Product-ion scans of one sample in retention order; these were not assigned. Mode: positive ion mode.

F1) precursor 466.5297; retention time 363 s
121.1026  9
134.9884  7
149.0157  7
169.0808  9
177.0554  7
207.1295  10
212.1205  8
218.0506  8
225.2515  9
242.2700  12
262.1339  7
270.0920  9
283.9481  7
321.1943  10
339.0314  7
345.1644  8
345.2346  7
466.5294  100

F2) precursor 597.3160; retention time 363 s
89.0405  30
177.0968  32
208.1120  17
221.1267  16
301.1306  73
303.1355  15
317.1096  19
319.1597  100
319.2166  37
320.1533  22
320.2218  12
321.1994  40
322.2206  16
327.1916  14
371.2315  14
395.1793  13
403.3061  13
415.2484  32

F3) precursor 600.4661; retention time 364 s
87.0276  13
89.0392  24
109.0810  12
128.9356  12
133.0715  100
134.0751  13
175.0820  12
177.1017  23
221.1313  17
301.1322  30
302.1337  19
319.1586  30
320.1655  20
325.2646  13
337.0989  14
341.1945  16
342.1646  13
415.2517  40

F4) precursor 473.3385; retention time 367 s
118.0523  11
123.0665  14
153.0421  12
163.0584  12
163.1422  11
179.0609  11
205.0716  12
236.1575  13
241.1048  13
251.0966  12
256.0286  14
279.1546  14
281.1511  13
285.1653  12
303.1280  14
363.1385  12
425.2671  12
473.3391  100

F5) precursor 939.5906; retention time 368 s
213.1205  24
295.9236  18
327.1927  22
337.2657  19
371.1800  20
373.2319  20
391.1468  21
454.0919  18
467.3404  18
488.0731  22
528.3322  18
583.3506  18
623.3438  28
637.9228  19
709.5687  22
787.5239  18
903.1671  20
939.5914  100

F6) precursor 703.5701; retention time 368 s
86.0749  13
97.9273  11
117.0758  12
130.1144  15
179.1727  11
184.0625  100
294.9156  10
339.2839  17
347.2468  11
388.2428  11
397.2011  11
431.8227  13
592.7072  11
667.2245  18
700.5953  12
701.5953  13
702.0009  11
703.5713  11

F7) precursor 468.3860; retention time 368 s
89.0443  7
99.0264  7
99.1253  8
133.0714  17
156.0550  7
177.0991  13
194.2242  8
227.2312  7
234.1424  10
241.9361  7
264.1560  7
278.1278  7
281.1246  7
283.1669  9
307.2157  7
430.2176  9
466.2816  8
466.5321  100

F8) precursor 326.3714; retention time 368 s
50.0526  8
91.0366  7
119.0677  5
128.0364  5
155.0532  7
156.1618  6
158.1806  6
171.0026  6
184.1924  11
186.2100  37
187.1227  5
187.2163  18
188.2163  6
254.1332  6
266.2344  7
269.3151  6
285.1588  5
326.3729  100

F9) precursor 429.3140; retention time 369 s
121.0895  9
137.0442  10
151.0271  8
169.0195  7
173.1123  10
192.1270  7
207.1238  7
237.1209  9
314.0373  7
315.1798  7
324.3189  8
325.8745  8
332.1995  10
367.2039  7
383.0159  7
426.4818  7
427.2197  9
429.3168  100

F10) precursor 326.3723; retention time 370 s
91.0347  8
100.0599  6
161.1322  8
168.0800  8
180.0787  5
184.1936  6
186.2095  19
186.2371  6
203.0554  7
215.0841  5
231.1224  7
251.0337  7
266.1143  6
284.2934  5
286.3046  6
295.8314  4
322.8776  8
326.3718  100

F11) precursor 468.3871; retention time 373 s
95.0720  5
105.0613  6
151.0602  8
174.1105  5
183.0631  5
206.1067  5
207.0567  5
218.1361  6
222.0943  5
256.8567  5
267.1372  5
269.1359  6
280.1425  5
305.1671  6
356.9946  5
382.2716  5
400.2743  5
466.5317  100

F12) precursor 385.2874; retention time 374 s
72.9837  5
75.9347  6
81.0499  6
95.0642  6
107.0315  9
109.0491  10
123.1019  5
125.0441  10
125.0796  6
133.0496  4
153.0406  15
163.0281  5
172.0259  5
181.0363  10
261.0505  6
311.3657  5
328.3087  5
385.2885  100

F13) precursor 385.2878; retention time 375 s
91.0328  5
98.0454  4
107.0349  6
109.0493  13
109.0685  7
110.0508  6
125.0084  5
153.0431  5
154.0447  4
181.0392  10
197.2168  5
200.9559  5
275.0842  5
282.0908  5
310.3140  5
324.3219  8
352.3816  6
385.2865  100

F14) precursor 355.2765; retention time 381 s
91.0365  12
95.0660  14
96.0670  13
97.0791  13
109.0581  14
109.0830  11
110.1321  14
136.0995  21
137.1045  11
158.0930  12
162.0874  12
182.1092  11
183.1112  29
229.2281  12
231.1676  12
282.2665  12
338.3580  12
355.2755  100

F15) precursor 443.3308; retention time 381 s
103.9901  8
107.0286  8
109.0498  7
129.0416  8
134.9920  8
137.1208  7
142.1079  9
174.0340  9
180.1265  7
249.1738  7
250.9768  9
289.2417  9
339.1849  10
379.3515  7
409.2159  7
428.7010  8
440.4994  9
443.3291  100

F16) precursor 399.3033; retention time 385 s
64.9466  7
82.0427  9
111.0982  7
123.0620  12
155.0481  7
159.1020  7
169.0788  8
175.0045  22
176.0064  9
184.0621  7
231.0707  16
249.0782  7
267.9594  8
297.9824  7
311.3070  8
397.2288  13
397.3159  8
399.3031  100

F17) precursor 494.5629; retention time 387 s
140.0493  3
147.0420  4
158.9543  3
175.1008  3
182.1470  3
184.9643  3
205.1089  3
242.2693  5
268.2918  3
270.3112  6
307.1004  3
311.2490  3
345.3015  4
348.9311  4
398.1213  5
434.9354  3
439.2536  4
494.5639  100

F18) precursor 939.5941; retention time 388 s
260.9442  11
309.8062  11
415.1715  12
416.1830  14
491.7910  13
527.3018  30
528.3052  12
528.3461  15
582.2355  34
583.3658  12
584.3831  13
639.3044  14
694.3629  15
750.3966  12
768.6295  12
816.0212  11
825.0524  14
939.5881  100

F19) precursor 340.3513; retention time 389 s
88.0561  71
89.0648  19
93.0509  16
105.0142  19
107.0698  18
115.9469  12
130.1098  15
145.0787  13
150.8559  12
204.0479  16
216.9100  15
238.2362  15
239.1239  15
254.2723  15
269.1516  12
306.7520  15
338.3287  13
340.3492  100

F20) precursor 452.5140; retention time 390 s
119.0328  13
125.0550  10
133.0884  15
134.9850  11
153.9829  12
162.0798  12
184.0539  12
184.9397  13
197.1273  10
214.2435  14
231.1161  10
238.1473  10
239.0808  13
244.2853  13
246.1376  10
265.0999  12
450.3925  12
452.5142  100

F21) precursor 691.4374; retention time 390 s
153.0395  14
205.0728  16
251.0847  27
269.0888  18
273.1453  15
311.1082  22
338.1130  14
354.2646  14
361.2621  15
361.3264  14
366.1262  15
495.2886  14
508.2868  20
519.2861  21
579.3081  19
631.4122  25
632.4058  14
691.4397  100

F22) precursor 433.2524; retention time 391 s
71.9309  11
162.0370  10
179.0557  17
187.1390  11
211.1372  15
255.0530  10
257.1464  14
258.1516  11
289.1169  13
292.1637  13
321.1253  100
322.1244  15
374.2697  12
375.2934  16
377.2717  15
401.2050  12
430.3741  13
433.2492  61

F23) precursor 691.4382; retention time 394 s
159.0745  8
184.0630  10
225.1322  8
251.0810  19
269.0981  12
311.1024  8
321.1268  13
325.1585  14
363.1883  9
429.9041  8
459.2663  9
519.2980  9
576.3490  8
631.4058  13
688.4754  17
689.3884  11
689.4648  11
691.4370  100

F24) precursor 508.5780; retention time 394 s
173.0834  7
197.0688  9
207.0665  7
229.0718  8
234.1424  7
234.2124  9
242.2731  7
256.2545  8
264.9869  7
280.1121  10
283.2752  8
290.1386  8
300.8308  9
308.1504  7
360.9829  9
427.3236  8
506.3412  7
508.5803  100

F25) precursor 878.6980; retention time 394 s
148.1045  6
183.1597  7
184.0621  100
185.0704  8
243.2209  5
320.8198  7
353.2591  6
377.3295  6
405.2767  6
416.7870  5
427.2373  6
430.0195  7
493.2672  7
495.2827  6
680.4189  10
693.6096  6
876.6736  12
878.6945  5

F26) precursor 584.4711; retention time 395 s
89.0414  23
129.0484  16
133.0713  100
134.0719  17
165.0446  32
177.0998  44
183.0548  13
184.0756  14
211.0499  15
211.0851  23
221.1272  32
246.1564  15
265.1765  15
283.1676  22
327.1890  17
371.2227  39
372.2247  48
411.1890  15

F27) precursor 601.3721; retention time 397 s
62.0189  10
101.0407  9
107.0302  12
149.0452  21
150.0512  11
163.0983  47
219.1659  21
257.1461  11
267.1143  100
268.1193  18
323.1779  81
324.1791  25
415.1743  25
416.1827  9
471.2305  16
472.2467  12
527.2935  24
583.3551  9

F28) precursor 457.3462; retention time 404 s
86.0805  3
113.0474  4
119.9851  3
143.9700  4
153.0619  3
162.0877  4
177.0371  3
184.8778  5
189.1544  3
195.0259  4
210.0411  4
217.0728  3
235.0836  4
260.2354  4
305.9802  3
396.3463  3
454.5148  4
457.3462  100

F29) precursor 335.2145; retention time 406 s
97.0460  17
105.0164  16
107.0432  17
122.0128  26
124.0279  16
143.0728  17
163.0815  17
168.0185  100
169.0214  18
184.0273  16
195.0764  16
222.0972  16
224.1241  33
237.0997  19
276.9870  14
280.3287  16
296.1391  17
317.1277  15

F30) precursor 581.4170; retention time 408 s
151.0589  23
179.0559  63
207.0544  19
225.0652  100
226.0706  34
242.1075  17
271.1729  22
278.1280  41
289.1812  28
290.1933  18
317.1812  43
318.1821  19
325.2085  30
335.1922  56
409.2684  18
410.2668  18
421.2509  39
423.2815  20

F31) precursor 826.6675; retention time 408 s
163.9941  9
184.0617  100
185.0656  10
195.0508  8
203.0413  7
210.0410  7
242.2724  10
306.9893  7
320.2753  7
341.1799  7
479.2466  6
513.3285  7
516.3297  7
535.2212  7
564.4595  7
570.8820  7
689.4696  7
826.6694  13

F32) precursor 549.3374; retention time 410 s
189.0393  9
207.0522  13
217.1093  11
225.0656  19
230.1434  17
235.1243  13
240.0718  9
258.1424  22
276.1541  25
322.1620  13
325.0826  12
377.1878  13
378.1926  15
437.2079  20
464.5170  12
489.3098  29
547.3721  14
549.3350  100

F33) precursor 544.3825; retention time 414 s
133.0495  8
161.0476  20
162.0486  7
179.0571  28
180.0594  7
189.0421  8
190.0494  6
195.0896  9
197.0704  7
207.0551  25
218.1035  6
225.0681  100
226.0681  14
227.1083  9
243.0773  16
355.2043  8
431.2383  7
434.2506  8

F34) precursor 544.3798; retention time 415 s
97.0478  14
98.8523  12
128.0562  11
133.0518  15
161.0454  26
179.0591  16
189.0430  19
192.1306  17
197.0723  16
207.0537  41
225.0660  100
226.0705  18
236.1193  11
243.0806  16
261.0246  11
305.1434  11
355.2084  18
434.2407  23

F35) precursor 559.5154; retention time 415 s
91.0385  8
125.0662  10
132.1063  9
134.0881  8
184.8776  12
195.0892  22
207.0925  10
235.1290  9
239.0836  16
241.1141  8
279.0782  14
301.1991  10
306.2789  9
445.2815  8
446.2480  19
449.2081  8
451.2130  14
559.5141  100

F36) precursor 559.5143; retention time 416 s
116.0390  8
154.0373  10
187.0518  8
195.0945  9
201.0658  8
218.0740  9
219.0498  8
239.0812  11
251.0799  13
257.0881  9
298.0923  9
447.2430  11
448.2647  9
451.2183  9
505.2753  8
557.3640  8
557.4176  10
559.5153  100

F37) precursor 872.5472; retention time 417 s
184.0634  36
225.0665  13
372.1704  17
391.1860  30
391.2175  17
422.2225  13
458.7891  13
494.5598  15
637.4006  16
667.7356  13
687.6329  15
795.6166  13
812.5246  21
813.5247  13
814.5886  13
815.5922  16
870.5276  13
872.5463  100

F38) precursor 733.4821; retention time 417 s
147.0780  15
175.9381  17
184.0620  34
254.0633  15
276.0840  15
369.1490  15
408.2233  15
558.2983  17
559.5156  17
563.3514  17
666.3926  15
670.4224  15
671.4238  15
674.4595  16
675.4734  15
730.4485  26
731.4875  31
733.4857  100

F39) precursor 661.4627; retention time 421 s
175.0691  12
179.0663  18
225.0658  18
226.0676  13
237.1423  14
263.0843  13
264.0913  13
298.0067  16
419.1769  13
546.2971  22
549.3394  21
550.3295  15
598.3954  14
601.4427  15
658.4362  19
658.5202  16
659.4186  18
661.4622  100

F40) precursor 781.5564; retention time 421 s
106.0355  8
145.0873  8
295.1092  9
300.1534  20
302.1667  14
318.1620  19
328.1431  30
329.1679  9
346.1585  100
347.1627  12
364.1695  52
365.1765  19
414.8292  9
420.2366  36
420.2868  9
421.2327  24
735.5076  9
777.4788  9

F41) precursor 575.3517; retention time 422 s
189.0810  11
205.0723  32
206.0740  12
223.0895  25
233.0707  9
251.0841  31
252.0872  12
269.0978  19
291.0751  10
351.1048  12
403.2045  19
460.2654  12
463.2244  35
464.2317  11
515.3291  30
516.3401  13
572.3846  12
575.3515  100

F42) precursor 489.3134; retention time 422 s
124.0675  9
141.0410  9
143.0717  6
226.0725  8
242.1986  7
242.2723  6
251.0376  6
265.0590  12
265.0902  8
270.3041  10
307.1017  13
356.8097  7
377.1874  51
378.1944  9
379.1844  8
486.3781  12
487.3798  9
489.3137  100

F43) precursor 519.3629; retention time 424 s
111.0999  2
123.0996  2
182.0413  3
237.1331  2
251.7397  2
295.1080  6
337.2528  2
340.6512  2
381.2912  4
385.2834  2
407.2364  32
408.2375  10
409.2454  3
463.2984  4
512.3649  2
516.5500  3
516.9559  3
519.3634  100

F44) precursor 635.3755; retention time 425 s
205.0765  20
209.0679  15
211.0870  12
215.0629  9
233.0720  34
251.0833  66
252.0880  13
269.0934  65
270.0987  10
307.1465  10
463.2272  12
520.2933  12
572.3895  9
575.3541  22
576.3530  9
632.4111  38
633.4165  27
635.3745  100

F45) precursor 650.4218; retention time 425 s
158.9466  23
223.0918  18
279.0783  30
286.1374  18
286.3012  20
334.1580  26
337.0990  21
396.2688  33
418.2519  19
457.2947  27
530.3824  21
531.3785  18
568.4216  23
569.4232  19
590.3970  100
591.4053  58
592.3299  17
650.4235  41

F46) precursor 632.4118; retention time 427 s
205.0774  28
233.0732  40
241.0637  17
251.0833  80
269.0936  54
293.1645  26
294.1759  14
307.1482  21
308.1499  16
325.1602  17
460.2650  21
520.2813  17
572.3883  26
573.3870  15
575.3510  18
629.4054  14
630.4008  21
632.4124  100

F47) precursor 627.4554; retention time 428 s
205.0802  15
219.0998  16
234.1369  14
239.0444  22
244.1245  32
251.0803  18
266.1297  41
267.1301  24
269.0929  26
280.1471  25
290.1321  37
308.1421  100
309.1447  24
323.1530  18
364.2022  17
463.2993  43
516.3366  15
570.4352  15

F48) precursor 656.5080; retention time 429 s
133.0485  14
151.0733  10
179.0598  25
189.0438  11
207.0547  18
225.0662  100
226.0722  12
236.1258  9
243.0763  23
267.0771  11
279.0769  10
305.1662  13
355.2076  14
519.3647  17
544.2861  13
627.4606  19
628.4708  12
654.4809  20

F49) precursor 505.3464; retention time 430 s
184.8762  16
219.0585  13
242.2722  12
256.2511  11
256.2882  20
270.3112  17
281.0916  26
295.1647  13
329.2511  11
336.1455  12
371.1606  13
391.2059  17
392.2104  20
393.2151  14
394.2219  20
397.2246  17
503.3282  26
505.3482  100

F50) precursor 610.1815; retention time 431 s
148.0729  20
149.0302  19
167.0462  30
203.1158  22
204.1279  73
221.0739  30
239.0843  36
266.1307  23
276.1147  83
277.1230  24
285.0028  23
299.0532  37
303.0153  20
355.0636  100
356.0651  34
419.9908  21
420.9814  19
463.3013  23

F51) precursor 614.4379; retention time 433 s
123.0313  4
221.0702  7
239.0836  11
277.1194  8
284.9993  3
299.0531  5
355.0565  7
356.0718  4
357.0638  4
390.1824  7
398.7244  3
420.9903  3
502.3111  14
503.3122  9
504.3151  6
521.2148  3
612.4312  5
614.4391  100

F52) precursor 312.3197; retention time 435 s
88.0564  23
88.1142  6
108.0618  11
171.0598  7
177.1005  7
184.8806  7
189.0941  8
198.1057  8
213.1025  10
214.0988  7
230.1292  11
255.1166  9
260.1935  7
270.1803  8
271.1550  7
272.2987  9
294.3051  7
312.3193  100

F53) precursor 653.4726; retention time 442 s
201.1146  4
219.1282  5
225.0660  7
228.1275  12
246.1403  21
247.1267  6
256.1247  8
264.1182  4
265.1364  5
274.1361  20
275.1388  4
292.1479  100
293.1510  16
294.1524  4
310.1586  40
311.1611  11
352.1731  4
650.4539  4

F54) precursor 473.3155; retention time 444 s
97.0147  16
97.0454  18
125.0439  52
135.0283  19
135.0521  18
153.0410  68
171.0533  66
249.0598  27
305.1230  66
306.1241  22
361.1881  100
362.1944  23
362.2262  16
362.2348  21
363.2250  20
365.1848  26
413.2554  13
417.2474  24

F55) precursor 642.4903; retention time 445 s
163.0609  15
179.0555  17
181.0390  44
191.0571  12
207.0554  17
208.0569  13
209.0715  19
210.0759  13
213.0667  19
235.0540  26
235.1191  16
253.0617  100
281.1299  32
309.1266  43
317.1819  13
477.3157  34
478.3132  15
572.3906  34

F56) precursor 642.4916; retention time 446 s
163.0617  20
181.0372  53
182.0388  25
191.0654  16
207.0540  50
209.0706  42
211.0439  16
213.0655  71
225.0625  16
235.0512  57
253.0626  100
254.0652  20
281.1329  28
309.1235  45
328.1443  16
477.3188  39
572.3888  24
573.3953  17

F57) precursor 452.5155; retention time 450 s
88.0564  11
117.0523  14
132.9695  11
149.0052  9
183.0873  8
184.8764  9
202.8913  9
205.1573  11
212.2191  12
226.2464  10
238.8938  10
242.2759  10
250.9174  9
256.3025  12
276.1472  10
295.2029  9
337.1712  9
452.5146  100

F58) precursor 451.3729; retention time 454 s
133.0726  59
140.0537  38
149.0231  41
158.9543  37
192.0252  37
200.2269  47
228.2573  38
240.1429  39
240.8458  43
242.2857  49
255.0310  63
256.2802  38
306.1645  41
315.1835  46
370.1165  41
413.7411  37
449.2002  39
451.3703  100

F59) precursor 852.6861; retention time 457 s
60.9369  5
124.9833  10
146.9685  5
158.9493  11
184.0031  6
184.0623  100
185.0238  5
185.0667  15
191.1199  6
216.9147  9
284.9073  5
410.8510  6
466.5323  9
511.2546  5
534.9227  5
577.5198  5
612.3478  5
852.6775  16

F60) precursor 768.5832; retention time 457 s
45.9003  10
120.9518  10
127.0934  9
130.0806  11
147.0902  9
184.0612  100
207.1125  10
244.0404  9
262.2823  11
267.1176  13
301.3313  11
338.1027  10
417.3680  9
488.8690  9
563.5341  13
579.3491  10
709.5059  19
710.5120  10

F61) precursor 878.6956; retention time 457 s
104.0902  8
184.0622  100
184.0975  11
185.0698  12
190.0084  7
200.9393  8
202.7780  8
226.9427  8
269.2435  7
322.9815  7
336.9198  8
337.8469  8
466.5378  13
480.5491  10
603.5289  15
809.5675  11
875.6659  10
876.6776  12

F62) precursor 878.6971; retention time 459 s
124.9818  11
140.0560  19
158.9542  11
168.9032  15
184.0625  100
185.0628  12
191.1198  11
375.0470  11
404.9069  14
420.8881  14
443.8859  10
496.8610  11
603.5256  12
742.5740  12
818.5989  12
875.6812  14
876.6711  10
876.7314  13

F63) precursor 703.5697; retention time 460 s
124.9863  10
158.9487  12
168.0648  9
184.0627  100
185.0628  9
215.0640  9
216.9193  9
226.9476  10
265.2530  11
299.1372  9
323.9149  11
335.0357  9
339.2823  16
360.3193  10
361.3210  22
362.3218  10
365.1338  13
405.1773  11

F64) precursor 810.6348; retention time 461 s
184.0629  100
207.9879  50
226.9467  13
245.2281  13
270.9653  19
324.8958  15
329.1811  14
337.2694  71
339.2855  28
340.2908  13
446.3566  13
469.3269  43
474.3736  16
481.2902  14
571.7234  15
612.6134  13
628.5217  17
750.5154  13

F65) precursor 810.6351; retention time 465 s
129.0370  19
184.0630  100
185.0640  16
186.0851  16
207.9910  17
227.1979  15
264.2581  19
337.2679  47
338.3177  17
339.2838  19
367.8018  15
422.7167  15
467.5206  17
494.5545  15
582.7694  15
624.5573  18
627.5228  21
771.4396  15

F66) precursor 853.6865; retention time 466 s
162.8909  10
184.0613  100
185.0690  13
200.9446  10
226.9501  11
312.0322  12
319.1873  10
390.9777  10
452.9107  11
592.5909  10
596.8280  12
646.7041  11
702.8279  10
794.5975  11
809.0291  12
850.0374  10
850.6523  10
853.6805  21

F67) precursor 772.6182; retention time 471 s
90.9683  21
184.0616  100
186.0716  12
226.9434  13
265.2652  16
340.2770  12
367.4551  15
380.8710  14
399.1607  15
446.1418  13
447.8145  13
553.2137  12
568.7178  13
590.7535  12
592.7072  13
605.7044  14
654.3043  18
705.7559  13

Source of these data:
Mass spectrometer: maXis
Run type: blank
Method: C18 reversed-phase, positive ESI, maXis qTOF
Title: Cross Sectional CF Sputum Samples
Tags: cystic fibrosis, sputum
Accession: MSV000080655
